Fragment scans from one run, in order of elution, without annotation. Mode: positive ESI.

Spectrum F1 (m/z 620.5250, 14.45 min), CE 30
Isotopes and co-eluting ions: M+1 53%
184.0742|33, 325.2749|100, 335.2587|33, 574.7994|28

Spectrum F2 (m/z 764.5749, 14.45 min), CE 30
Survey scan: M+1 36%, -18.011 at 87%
84.9254|4, 102.1275|100, 146.9820|7, 184.0733|15, 567.2306|4

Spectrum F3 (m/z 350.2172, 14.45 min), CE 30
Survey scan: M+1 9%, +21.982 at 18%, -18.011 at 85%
50.5606|100, 55.9679|89, 63.6121|89, 101.0933|94, 112.9148|88

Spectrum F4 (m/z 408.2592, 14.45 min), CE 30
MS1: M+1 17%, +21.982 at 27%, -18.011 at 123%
70.4341|91, 73.4148|93, 227.5452|100

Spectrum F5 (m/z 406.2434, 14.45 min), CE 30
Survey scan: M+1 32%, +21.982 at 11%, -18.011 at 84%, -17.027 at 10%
61.6852|100, 65.7664|85, 246.8705|85, 400.8923|80

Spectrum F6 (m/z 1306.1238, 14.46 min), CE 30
578.5934|98, 616.8663|100, 698.7023|89, 1098.3638|89

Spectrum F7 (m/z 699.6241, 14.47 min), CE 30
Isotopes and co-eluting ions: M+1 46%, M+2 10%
354.9064|100, 512.4095|98

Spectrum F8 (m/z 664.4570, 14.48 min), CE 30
383.1410|4, 384.1411|2, 439.2037|24, 440.2064|26, 495.2654|61, 496.1754|4, 496.1979|2, 496.2687|100, 497.2743|4, 551.3282|23, 552.3320|67, 553.3356|3, 607.3875|6, 608.3943|33

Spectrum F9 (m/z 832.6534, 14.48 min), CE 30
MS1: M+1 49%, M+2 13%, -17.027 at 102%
184.0730|100, 529.9877|3, 604.5335|5, 605.5365|5, 708.1295|3, 774.6044|7

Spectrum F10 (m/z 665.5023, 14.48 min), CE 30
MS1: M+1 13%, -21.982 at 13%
331.6836|11, 370.8489|9, 439.2029|12, 440.2066|22, 441.2105|10, 496.2666|55, 497.2732|100, 552.3307|23, 553.3362|55, 609.3985|33, 632.3622|11, 665.4956|82

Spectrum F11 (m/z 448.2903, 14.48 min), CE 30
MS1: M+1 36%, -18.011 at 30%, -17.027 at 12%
51.7784|37, 88.1120|100, 137.5331|34, 178.2606|37, 237.7928|33, 276.5263|36

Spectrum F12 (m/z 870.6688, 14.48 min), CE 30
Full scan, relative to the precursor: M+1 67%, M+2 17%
184.0731|100, 197.1201|2, 808.6599|2, 812.6194|5

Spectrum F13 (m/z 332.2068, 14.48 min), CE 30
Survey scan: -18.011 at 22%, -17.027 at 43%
50.0885|91, 55.5644|95, 76.5956|95, 99.0446|95, 109.2475|100, 114.5078|99

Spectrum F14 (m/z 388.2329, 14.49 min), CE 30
88.1120|100, 111.0447|37, 217.8976|37, 317.7287|38

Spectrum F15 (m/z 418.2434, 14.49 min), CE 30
59.0602|100, 134.1523|89, 152.9788|95, 229.7670|89

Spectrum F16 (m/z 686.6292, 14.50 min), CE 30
113.0593|100, 128.9203|78, 140.1271|79, 143.0857|79, 147.0239|77, 412.9120|85, 472.4848|89

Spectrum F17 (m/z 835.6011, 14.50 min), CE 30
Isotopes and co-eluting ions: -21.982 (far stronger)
118.0321|3, 146.9815|39, 184.0731|100, 629.5610|3, 630.5511|8, 651.5372|10, 652.5370|38, 776.5251|15, 835.6079|8

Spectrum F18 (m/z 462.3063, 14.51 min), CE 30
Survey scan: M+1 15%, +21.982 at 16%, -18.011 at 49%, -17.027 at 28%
78.8661|100, 88.6801|74, 90.1859|83, 96.0244|85, 98.3186|88, 121.7362|86, 149.7467|75, 151.6634|72, 257.8849|98

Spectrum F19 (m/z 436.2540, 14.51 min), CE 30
71.0852|14, 81.9915|11, 149.0235|100, 160.9115|11, 167.0341|25, 201.1389|11

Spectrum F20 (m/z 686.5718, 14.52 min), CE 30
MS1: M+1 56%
76.4979|98, 91.1663|78, 178.2918|91, 209.0595|95, 214.3542|94, 355.1140|100

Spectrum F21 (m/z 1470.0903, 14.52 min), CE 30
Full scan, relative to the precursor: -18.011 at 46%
335.2591|33, 337.2772|6, 392.2914|11, 398.7423|5, 542.6249|6, 603.5326|100, 604.5408|15, 1066.6544|6

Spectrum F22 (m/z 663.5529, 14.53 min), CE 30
383.1386|4, 439.2029|27, 440.2061|3, 495.1702|2, 495.2652|100, 496.2686|12, 551.3281|55, 552.3290|8, 607.3903|20, 608.3900|3

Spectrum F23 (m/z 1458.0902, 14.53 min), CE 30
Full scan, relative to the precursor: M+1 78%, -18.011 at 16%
218.1437|8, 337.2732|52, 338.2767|19, 367.3842|8, 592.5406|12, 603.5350|100, 604.5358|84, 732.8334|9

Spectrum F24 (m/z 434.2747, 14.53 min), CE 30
59.0604|62, 88.1121|100, 88.9273|57, 100.1042|61

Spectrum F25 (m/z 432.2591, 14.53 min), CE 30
71.8787|63, 88.1121|100, 107.1446|60, 244.2701|59, 355.2807|58

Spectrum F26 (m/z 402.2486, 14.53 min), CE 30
56.0197|39, 88.1118|100, 197.0782|50, 257.1081|42

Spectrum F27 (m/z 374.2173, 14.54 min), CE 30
57.9923|88, 88.1118|100, 93.0207|73, 369.2345|78

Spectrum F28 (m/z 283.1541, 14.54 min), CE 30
91.7423|100, 195.9890|89

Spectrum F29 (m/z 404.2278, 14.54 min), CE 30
88.1118|100, 98.8726|58, 156.8580|54, 181.9911|59

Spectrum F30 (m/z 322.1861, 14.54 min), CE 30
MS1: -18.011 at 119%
50.2391|76, 62.5080|92, 63.6913|81, 72.4495|92, 94.5865|93, 132.5327|90, 168.5839|100, 192.5247|90

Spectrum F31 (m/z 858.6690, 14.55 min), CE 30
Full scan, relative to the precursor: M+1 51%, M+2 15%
115.8970|3, 184.0731|100, 221.1615|3, 309.2925|3, 603.5421|4, 800.6162|8

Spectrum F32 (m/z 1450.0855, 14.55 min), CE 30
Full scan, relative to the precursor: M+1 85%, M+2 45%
410.3661|3, 443.2041|3, 565.5185|96, 566.5222|57, 566.6297|5, 603.5349|100, 604.5386|73, 605.5465|5, 1097.5463|4

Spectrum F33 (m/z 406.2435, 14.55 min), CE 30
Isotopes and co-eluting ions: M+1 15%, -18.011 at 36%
54.5796|100, 55.0987|74, 119.2585|74, 163.1461|81, 173.4930|85, 184.7233|93

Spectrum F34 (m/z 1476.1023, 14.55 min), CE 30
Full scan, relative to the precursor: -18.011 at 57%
184.0744|3, 231.8083|2, 263.2379|2, 265.2548|3, 267.2679|2, 306.2782|2, 341.3012|2, 486.8827|2, 591.5345|94, 592.5373|7, 603.4077|4, 603.5345|100, 604.5391|11

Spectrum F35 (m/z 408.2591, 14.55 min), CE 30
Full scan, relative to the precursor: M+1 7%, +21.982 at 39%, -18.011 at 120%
59.0592|96, 64.9099|100, 99.0439|90, 99.1279|87, 123.0803|92, 138.8314|100

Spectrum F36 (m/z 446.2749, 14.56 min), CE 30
57.6111|64, 88.1118|100, 154.3376|62, 190.1709|59

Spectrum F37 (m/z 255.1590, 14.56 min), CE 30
56.8316|88, 59.8653|86, 82.2965|86, 85.4175|100, 107.7101|91, 156.0526|92, 233.8961|95

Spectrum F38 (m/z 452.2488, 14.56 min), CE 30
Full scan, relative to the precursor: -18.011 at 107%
77.9365|70, 133.0858|100, 152.0551|73, 212.0853|78, 400.1806|68

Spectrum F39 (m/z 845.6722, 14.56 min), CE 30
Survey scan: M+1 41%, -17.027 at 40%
102.1275|100, 184.0742|38, 311.1470|18, 603.5364|30

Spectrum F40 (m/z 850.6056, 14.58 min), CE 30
109.1008|2, 124.9994|1, 139.0751|1, 149.1321|1, 151.1481|2, 167.1429|1, 184.0731|100, 195.1381|4

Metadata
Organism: Caenorhabditis elegans
Mass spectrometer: Thermo Orbitrap ID-X Tribrid
Genotype: wild type
Time: day 1 adult
Method: positive mode lipidomics, C18
Medium: NGM plates with OP50, 51 mM NaCl
Material: whole worms (day 1 adults)
Run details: sample source: C.Elegans tissue
Study: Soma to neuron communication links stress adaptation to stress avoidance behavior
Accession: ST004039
